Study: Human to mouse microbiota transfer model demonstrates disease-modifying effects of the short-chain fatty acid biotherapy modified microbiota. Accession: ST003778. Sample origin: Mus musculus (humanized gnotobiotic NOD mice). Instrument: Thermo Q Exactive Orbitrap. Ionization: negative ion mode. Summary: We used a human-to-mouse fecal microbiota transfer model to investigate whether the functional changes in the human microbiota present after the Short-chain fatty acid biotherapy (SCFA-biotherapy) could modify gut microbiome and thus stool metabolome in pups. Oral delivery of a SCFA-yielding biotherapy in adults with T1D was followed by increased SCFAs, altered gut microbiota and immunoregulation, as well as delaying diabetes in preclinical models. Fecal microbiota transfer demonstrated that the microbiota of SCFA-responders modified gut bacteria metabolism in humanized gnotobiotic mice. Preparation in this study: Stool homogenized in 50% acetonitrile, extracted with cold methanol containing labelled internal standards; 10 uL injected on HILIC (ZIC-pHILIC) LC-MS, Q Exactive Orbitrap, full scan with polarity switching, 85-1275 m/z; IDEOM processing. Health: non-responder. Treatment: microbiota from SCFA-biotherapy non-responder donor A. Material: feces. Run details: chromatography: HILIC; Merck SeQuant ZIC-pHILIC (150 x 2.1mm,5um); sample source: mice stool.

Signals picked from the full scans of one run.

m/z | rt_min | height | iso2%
499.3049 | 7.65 | 4.2e6 | -
421.2589 | 7.65 | 4.0e6 | -
204.0332 | 7.65 | 3.9e6 | -
210.0767 | 7.65 | 3.8e6 | -
485.2206 | 7.65 | 3.7e6 | -
296.5714 | 7.65 | 3.7e6 | -
260.1137 | 7.65 | 3.5e6 | -
237.0403 | 7.65 | 3.4e6 | -
308.1137 | 7.65 | 3.4e6 | -
316.6325 | 7.65 | 3.3e6 | -
201.0402 | 7.65 | 3.3e6 | -
349.2012 | 7.65 | 3.2e6 | -
234.0768 | 7.65 | 3.1e6 | -
311.1035 | 7.65 | 3.1e6 | -
240.0876 | 7.65 | 3.1e6 | -
286.1742 | 7.65 | 3.0e6 | -
178.0405 | 7.65 | 2.9e6 | -
263.1293 | 7.65 | 2.9e6 | -
243.1145 | 7.66 | 1.0e8 | -
258.1545 | 7.66 | 4.5e7 | -
287.1860 | 7.66 | 3.9e7 | -
487.2361 | 7.66 | 2.1e7 | -
282.0616 | 7.66 | 9.8e6 | -
195.0659 | 7.66 | 8.1e6 | -
227.0558 | 7.66 | 6.0e6 | -
166.0506 | 7.66 | 5.2e6 | -
187.0610 | 7.66 | 5.1e6 | -
273.0616 | 7.66 | 5.0e6 | -
245.0670 | 7.66 | 4.5e6 | -
351.2165 | 7.66 | 4.2e6 | -
252.0873 | 7.66 | 3.9e6 | -
172.0613 | 7.66 | 3.5e6 | -
211.0611 | 7.66 | 3.5e6 | -
169.0503 | 7.66 | 3.4e6 | -
261.1131 | 7.66 | 3.4e6 | -
181.0504 | 7.66 | 3.3e6 | -
547.2756 | 7.66 | 3.2e6 | -
188.0352 | 7.66 | 3.0e6 | -
233.0666 | 7.66 | 2.9e6 | -
87.0449 | 7.68 | 8.1e7 | -
